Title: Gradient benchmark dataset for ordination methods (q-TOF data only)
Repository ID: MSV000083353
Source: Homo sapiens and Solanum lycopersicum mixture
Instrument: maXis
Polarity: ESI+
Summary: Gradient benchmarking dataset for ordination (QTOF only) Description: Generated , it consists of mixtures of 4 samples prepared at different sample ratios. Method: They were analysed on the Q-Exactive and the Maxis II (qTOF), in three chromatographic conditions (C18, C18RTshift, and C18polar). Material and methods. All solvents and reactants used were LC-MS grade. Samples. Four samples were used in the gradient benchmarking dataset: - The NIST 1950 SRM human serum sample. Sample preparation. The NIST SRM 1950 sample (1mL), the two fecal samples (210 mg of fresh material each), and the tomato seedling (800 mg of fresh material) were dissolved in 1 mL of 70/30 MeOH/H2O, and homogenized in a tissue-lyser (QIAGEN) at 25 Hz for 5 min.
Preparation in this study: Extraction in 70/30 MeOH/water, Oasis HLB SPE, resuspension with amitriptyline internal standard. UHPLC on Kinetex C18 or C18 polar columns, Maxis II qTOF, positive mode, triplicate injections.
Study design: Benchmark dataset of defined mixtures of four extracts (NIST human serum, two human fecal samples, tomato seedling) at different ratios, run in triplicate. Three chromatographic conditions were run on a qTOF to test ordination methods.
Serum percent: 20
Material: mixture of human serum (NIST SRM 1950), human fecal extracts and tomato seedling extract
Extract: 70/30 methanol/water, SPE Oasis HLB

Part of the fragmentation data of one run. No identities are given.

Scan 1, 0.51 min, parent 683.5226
peaks <- data.frame(mz = c(401.265, 402.271, 683.522, 125.021, 403.280, 341.241, 299.235),
  intensity = c(999, 207, 142, 135, 59, 26, 25))

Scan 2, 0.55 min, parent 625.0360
peaks <- data.frame(mz = c(622.029, 623.032, 540.006, 477.990, 558.016, 393.970, 541.009, 475.993, 455.988, 413.977, 331.952, 415.973),
  intensity = c(999, 325, 141, 57, 50, 40, 37, 36, 33, 26, 22, 21))

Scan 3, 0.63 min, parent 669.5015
peaks <- data.frame(mz = c(622.029, 623.027, 602.011, 540.004, 582.006, 393.969, 603.020, 478.985, 478.000, 518.009, 520.003, 191.968),
  intensity = c(999, 208, 180, 157, 91, 65, 58, 54, 44, 36, 36, 35))

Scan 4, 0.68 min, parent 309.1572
peaks <- data.frame(mz = c(181.050, 225.075, 275.091, 231.064, 260.067, 276.094, 275.055, 182.053, 129.029, 232.067, 220.037, 192.041, 242.052, 151.039, 203.029, 201.053, 173.052, 169.054, 120.078, 291.068, 245.042, 160.052, 274.049, 104.108, 175.081, 132.057, 226.077, 261.076, 202.063, 290.164, 150.055, 307.166, 187.071, 206.072, 214.064, 123.053),
  intensity = c(999, 897, 883, 385, 291, 232, 156, 133, 114, 95, 87, 85, 82, 71, 68, 61, 58, 56, 55, 52, 50, 49, 48, 48, 48, 47, 46, 46, 44, 43, 42, 42, 40, 40, 40, 40))

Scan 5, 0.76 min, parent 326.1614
peaks <- data.frame(mz = c(220.120, 148.062, 107.049, 326.162, 202.110, 136.059, 221.121, 228.100, 135.043, 162.076, 149.059, 179.055, 173.048, 294.059, 116.074, 262.932, 191.121, 146.033),
  intensity = c(999, 472, 245, 200, 170, 118, 109, 75, 70, 70, 67, 67, 66, 66, 57, 56, 55, 50))

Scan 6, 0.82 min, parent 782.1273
peaks <- data.frame(mz = c(144.080, 622.029, 145.084, 161.106, 623.034, 162.105),
  intensity = c(999, 164, 114, 56, 35, 21))

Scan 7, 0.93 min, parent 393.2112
peaks <- data.frame(mz = c(393.211, 223.062, 153.018, 149.021, 191.069, 291.139, 179.042, 224.070, 241.129, 215.050, 166.040, 307.144, 139.045, 187.125, 333.142, 270.916, 311.157, 181.036, 122.992),
  intensity = c(999, 536, 322, 166, 93, 86, 76, 75, 72, 65, 63, 61, 61, 60, 59, 58, 57, 54, 54))

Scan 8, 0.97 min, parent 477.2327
peaks <- data.frame(mz = c(477.228, 221.081, 337.204, 297.172, 201.003, 231.089),
  intensity = c(999, 56, 44, 43, 41, 41))

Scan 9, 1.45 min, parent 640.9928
peaks <- data.frame(mz = c(602.020, 582.018, 603.029, 540.007, 517.996, 435.973, 637.972, 520.005, 562.018, 601.922, 393.974, 455.978, 457.994, 521.991, 333.053, 597.964, 331.951, 413.962, 617.956),
  intensity = c(999, 236, 216, 165, 108, 106, 88, 83, 69, 69, 67, 65, 60, 60, 58, 55, 54, 53, 52))

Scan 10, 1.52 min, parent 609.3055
peaks <- data.frame(mz = c(609.309, 303.043, 339.221, 294.196, 511.120, 255.212, 519.167),
  intensity = c(999, 109, 47, 36, 33, 32, 31))

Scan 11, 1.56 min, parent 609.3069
peaks <- data.frame(mz = c(609.311, 303.049, 304.052),
  intensity = c(999, 806, 76))

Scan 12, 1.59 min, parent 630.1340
peaks <- data.frame(mz = c(331.102, 303.051, 324.024, 377.015, 325.031, 419.031, 219.018, 396.027, 395.020, 487.094, 243.083, 182.997, 302.988, 305.057, 485.052, 287.039, 521.066, 217.039, 340.999, 206.024, 201.010, 142.964, 237.026, 332.099, 622.032, 476.054, 503.047),
  intensity = c(999, 599, 175, 171, 163, 138, 115, 97, 97, 75, 66, 64, 62, 56, 50, 50, 50, 49, 48, 46, 44, 43, 43, 42, 42, 39, 39))

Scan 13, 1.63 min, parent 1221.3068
peaks <- data.frame(mz = c(303.049, 304.053, 465.105, 466.106, 305.055),
  intensity = c(999, 123, 73, 25, 22))

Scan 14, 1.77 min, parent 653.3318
peaks <- data.frame(mz = c(653.335, 602.027, 297.922, 409.853, 622.036, 287.162, 211.150),
  intensity = c(999, 77, 50, 47, 46, 45, 44))

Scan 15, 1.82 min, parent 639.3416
peaks <- data.frame(mz = c(602.023, 222.110, 219.147, 582.015, 517.998, 603.023, 291.174, 455.996, 293.185, 562.012, 223.115, 339.226, 621.332, 440.225, 321.204, 373.965, 337.205, 538.006, 571.250, 601.925, 471.072),
  intensity = c(999, 274, 183, 152, 136, 128, 127, 119, 95, 95, 83, 78, 75, 65, 64, 64, 58, 57, 57, 54, 50))

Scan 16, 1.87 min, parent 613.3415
peaks <- data.frame(mz = c(613.340, 303.050, 304.054, 311.153, 339.218, 159.071, 335.168, 533.611),
  intensity = c(999, 108, 26, 24, 21, 19, 18, 18))

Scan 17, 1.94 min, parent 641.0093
peaks <- data.frame(mz = c(602.017, 582.021, 540.001, 603.021, 521.998, 637.991, 622.031, 339.219, 542.007, 136.075, 455.983, 460.980, 583.026, 561.938, 373.965, 538.012, 222.118, 340.222, 597.964, 323.076, 394.964, 619.968, 517.997),
  intensity = c(999, 225, 203, 154, 102, 92, 90, 88, 74, 70, 68, 68, 68, 66, 64, 62, 59, 53, 52, 51, 51, 51, 51))

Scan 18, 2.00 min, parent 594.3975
peaks <- data.frame(mz = c(576.386, 255.210, 577.392, 435.269, 594.393, 578.397, 273.223, 256.212, 161.129, 147.113, 547.353, 436.279, 437.152, 163.113, 159.116, 274.197, 112.088, 215.184, 198.003),
  intensity = c(999, 867, 450, 245, 135, 111, 111, 110, 104, 83, 72, 56, 53, 42, 39, 39, 38, 38, 35))

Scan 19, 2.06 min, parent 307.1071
peaks <- data.frame(mz = c(261.102, 262.106, 307.106, 233.105, 146.061, 142.066, 167.062, 170.057, 247.081),
  intensity = c(999, 185, 171, 49, 48, 47, 27, 25, 22))

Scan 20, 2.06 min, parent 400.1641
peaks <- data.frame(mz = c(221.106, 115.961, 222.109, 133.968, 352.205, 247.122, 397.964, 131.973, 269.071, 243.940, 353.957, 229.920, 311.951, 115.942, 245.934, 393.981, 135.962, 309.963, 274.079, 337.208, 204.977, 339.211, 113.968, 231.071, 247.934, 188.011, 351.957, 373.956, 246.911, 209.163, 119.955, 168.013, 331.953, 151.980, 114.971),
  intensity = c(999, 232, 185, 138, 92, 86, 59, 52, 52, 49, 48, 47, 45, 45, 45, 44, 41, 41, 40, 40, 37, 36, 35, 34, 34, 33, 33, 33, 31, 29, 29, 28, 28, 27, 27))

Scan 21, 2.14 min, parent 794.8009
peaks <- data.frame(mz = c(263.139, 110.071, 264.137, 729.939, 310.138, 577.278, 350.147, 464.216, 655.293, 711.918, 311.135, 213.089, 713.919, 492.213, 155.081, 395.167, 540.004, 372.163, 225.093, 527.743, 731.931, 367.158, 263.088, 253.093, 304.139, 415.218, 332.141, 383.197, 112.090, 535.289, 558.237, 111.075, 443.197, 528.230, 710.924, 764.360),
  intensity = c(999, 441, 228, 149, 135, 116, 115, 113, 112, 108, 106, 105, 105, 103, 101, 98, 94, 84, 75, 74, 69, 63, 61, 60, 58, 56, 54, 54, 52, 48, 45, 43, 41, 41, 41, 41))

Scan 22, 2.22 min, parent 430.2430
peaks <- data.frame(mz = c(216.123, 159.065, 414.342, 123.116, 412.320, 273.100, 217.120, 99.046, 115.041, 102.091, 202.107, 415.332, 120.083, 111.984, 181.081),
  intensity = c(999, 385, 188, 129, 101, 86, 81, 74, 74, 64, 61, 61, 58, 56, 55))

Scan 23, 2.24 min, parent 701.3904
peaks <- data.frame(mz = c(701.392, 644.007, 364.110, 698.346, 178.095, 602.025, 623.029, 428.995, 622.033, 285.971, 308.073),
  intensity = c(999, 54, 21, 21, 16, 16, 16, 15, 15, 15, 15))

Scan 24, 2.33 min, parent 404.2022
peaks <- data.frame(mz = c(337.201, 305.147, 393.209, 294.114, 321.212, 392.203, 402.113, 169.969, 203.117, 233.068, 351.979, 203.019, 319.194, 217.103, 361.192),
  intensity = c(999, 546, 522, 377, 373, 353, 353, 350, 346, 334, 327, 323, 323, 307, 300))

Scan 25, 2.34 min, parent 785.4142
peaks <- data.frame(mz = c(785.414, 331.084, 622.035, 527.283, 403.091, 343.920, 283.149, 510.162),
  intensity = c(999, 222, 48, 25, 23, 23, 21, 21))

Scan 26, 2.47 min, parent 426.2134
peaks <- data.frame(mz = c(180.101, 426.216, 204.064, 122.071, 235.094, 216.128, 289.090, 212.090, 110.068, 179.114, 200.082, 155.068, 424.205, 181.104, 331.214),
  intensity = c(999, 285, 226, 220, 194, 190, 179, 177, 173, 173, 162, 158, 158, 151, 151))

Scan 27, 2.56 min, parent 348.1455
peaks <- data.frame(mz = c(136.060, 107.050, 242.102, 137.064, 348.142, 134.098, 119.031, 256.096, 279.103, 313.948, 105.047),
  intensity = c(999, 352, 260, 120, 76, 59, 53, 52, 52, 51, 49))

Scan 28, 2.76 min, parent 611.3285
peaks <- data.frame(mz = c(470.266, 611.337, 345.181, 486.261, 471.267, 346.178, 487.260, 133.087, 437.239, 261.131, 217.104, 608.319, 393.211, 609.326, 163.042, 166.088, 608.831, 472.277, 488.267, 481.259, 609.287, 305.163, 609.797, 262.140, 375.207, 99.048, 177.106, 243.118, 303.168, 233.072, 558.021, 591.299, 319.191, 321.130, 470.188, 255.217),
  intensity = c(999, 963, 929, 571, 333, 251, 223, 170, 140, 123, 114, 110, 102, 97, 96, 95, 94, 93, 91, 81, 81, 76, 76, 72, 70, 69, 69, 69, 69, 69, 67, 66, 65, 65, 65, 63))

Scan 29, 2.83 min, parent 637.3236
peaks <- data.frame(mz = c(344.172, 343.164, 637.322, 345.172, 469.256, 512.240, 271.146, 470.259, 513.239, 329.154, 468.250, 346.180, 602.026, 633.838, 344.113, 249.042),
  intensity = c(999, 394, 275, 243, 176, 103, 48, 40, 40, 33, 30, 30, 27, 25, 21, 20))

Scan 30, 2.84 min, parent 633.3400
peaks <- data.frame(mz = c(344.171, 633.337, 343.164, 437.228, 630.835, 261.129, 469.254, 481.261, 630.330, 217.104, 511.212, 151.037, 510.227, 630.780, 512.224, 349.174, 277.090, 305.154, 525.286, 148.120, 482.273, 269.144, 271.148, 155.068, 113.059, 631.351, 622.028, 524.300, 345.140, 630.733, 419.238, 503.242, 244.118, 270.149, 512.593, 89.061),
  intensity = c(999, 701, 351, 189, 149, 143, 133, 132, 108, 103, 100, 98, 98, 76, 74, 73, 71, 71, 70, 68, 67, 63, 62, 61, 60, 60, 59, 58, 57, 55, 54, 54, 52, 52, 52, 51))

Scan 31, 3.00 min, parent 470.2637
peaks <- data.frame(mz = c(345.181, 470.265, 271.203, 346.185, 166.085, 412.325, 285.153, 253.195, 180.103, 344.177, 454.336, 327.168, 207.051, 131.084, 394.316, 123.047, 135.120, 84.056, 277.099, 157.106, 251.084, 147.113, 213.144, 272.163, 161.099, 129.103, 163.110, 126.094, 303.174, 395.312, 334.153, 319.198, 233.064, 247.138, 468.294, 151.039),
  intensity = c(999, 260, 253, 198, 187, 154, 126, 109, 103, 68, 59, 57, 52, 40, 37, 37, 36, 35, 35, 34, 33, 30, 30, 30, 30, 29, 29, 29, 28, 28, 27, 26, 26, 25, 25, 25))

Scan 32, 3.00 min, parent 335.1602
peaks <- data.frame(mz = c(257.128, 229.134, 285.126, 243.112, 258.131, 228.087, 229.098, 242.107, 303.131, 199.094, 212.104, 214.116, 201.104, 215.082, 200.096, 215.118, 120.042, 286.129, 230.120, 240.094, 189.102, 214.078, 287.122, 201.135, 185.072, 244.120, 187.083, 197.085, 241.098, 227.076, 173.073, 213.068, 122.058, 188.103, 188.999, 227.118),
  intensity = c(999, 442, 415, 300, 168, 153, 116, 103, 91, 89, 85, 84, 81, 79, 74, 68, 64, 60, 59, 58, 54, 54, 52, 51, 50, 47, 47, 46, 45, 42, 41, 38, 37, 35, 35, 34))

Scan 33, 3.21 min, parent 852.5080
peaks <- data.frame(mz = c(852.511, 850.495),
  intensity = c(999, 55))

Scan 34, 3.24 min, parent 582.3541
peaks <- data.frame(mz = c(579.409, 580.414, 255.212, 256.215, 561.400, 161.132, 578.408, 162.138, 562.396, 147.118, 436.276, 558.021, 177.114, 133.087, 89.061, 257.218, 560.405, 274.224, 148.122, 114.087, 159.116, 145.101),
  intensity = c(999, 485, 189, 155, 125, 104, 74, 65, 49, 45, 38, 34, 33, 32, 31, 27, 27, 26, 24, 24, 23, 20))

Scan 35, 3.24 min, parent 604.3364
peaks <- data.frame(mz = c(604.336, 177.114, 133.087, 546.370, 339.216, 337.210, 338.215, 158.068, 375.193, 319.194, 299.116, 181.060, 277.096, 349.177, 202.109, 267.094, 602.344, 191.114, 221.140, 569.260, 601.822, 601.331, 188.111, 305.079, 243.120, 309.179, 132.076, 438.226, 315.171, 258.052, 551.327, 322.228, 562.913, 312.117, 355.181, 172.121),
  intensity = c(999, 118, 109, 78, 77, 53, 53, 52, 47, 45, 44, 43, 43, 42, 41, 39, 37, 37, 35, 34, 34, 34, 33, 33, 33, 33, 32, 32, 32, 31, 31, 30, 30, 30, 30, 29))

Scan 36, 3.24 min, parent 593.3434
peaks <- data.frame(mz = c(468.250, 593.335, 345.181, 470.265, 133.085, 177.114, 469.257, 344.170, 346.184, 89.061, 471.260, 221.139, 343.162, 87.045, 301.157, 131.070, 316.119, 339.226, 166.083, 180.101, 416.351, 309.185, 367.007, 277.095, 435.223, 468.190, 134.088, 199.095, 347.193, 331.178, 283.061, 469.177, 574.411, 374.184),
  intensity = c(999, 848, 700, 411, 345, 314, 285, 244, 161, 142, 130, 110, 100, 83, 82, 80, 76, 70, 67, 63, 61, 58, 58, 54, 53, 52, 51, 49, 46, 45, 45, 44, 43, 43))

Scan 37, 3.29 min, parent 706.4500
peaks <- data.frame(mz = c(706.454, 644.011, 704.449, 582.006, 179.116, 171.054, 685.978, 602.020, 220.095),
  intensity = c(999, 17, 10, 7, 6, 6, 6, 5, 5))

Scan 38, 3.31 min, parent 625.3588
peaks <- data.frame(mz = c(622.030, 623.033, 540.007, 468.250, 477.991, 558.019, 344.172, 541.010, 593.332, 475.995, 393.970, 455.988, 469.254, 413.978, 415.972),
  intensity = c(999, 297, 143, 83, 59, 53, 42, 41, 41, 39, 37, 27, 25, 22, 21))

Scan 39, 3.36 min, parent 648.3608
peaks <- data.frame(mz = c(648.365, 133.085, 177.113, 399.099, 576.393, 524.187, 470.263, 178.117, 345.183, 595.348, 646.361, 147.043, 435.280, 397.083, 508.206, 89.062, 126.093, 284.192, 523.179, 95.053, 391.195, 136.072, 401.137, 522.258, 287.153, 171.102, 246.082, 596.354, 216.119, 646.298, 633.302, 634.310, 139.012),
  intensity = c(999, 272, 272, 109, 93, 86, 82, 80, 80, 78, 61, 60, 59, 55, 52, 49, 47, 41, 41, 39, 39, 39, 38, 38, 37, 36, 36, 36, 36, 36, 35, 35, 35))

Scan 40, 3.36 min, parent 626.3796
peaks <- data.frame(mz = c(623.035, 624.036, 468.249, 593.334, 622.029, 344.175, 541.010, 469.256, 345.177, 540.010, 594.337, 301.154, 542.007, 508.219, 478.994, 559.022, 595.354, 133.085, 477.993, 343.164, 475.996, 401.140, 470.272, 331.954, 393.974, 394.977, 415.972, 560.020),
  intensity = c(999, 349, 238, 153, 128, 118, 117, 75, 53, 45, 42, 42, 39, 39, 39, 38, 38, 35, 34, 31, 29, 25, 25, 24, 21, 21, 21, 20))
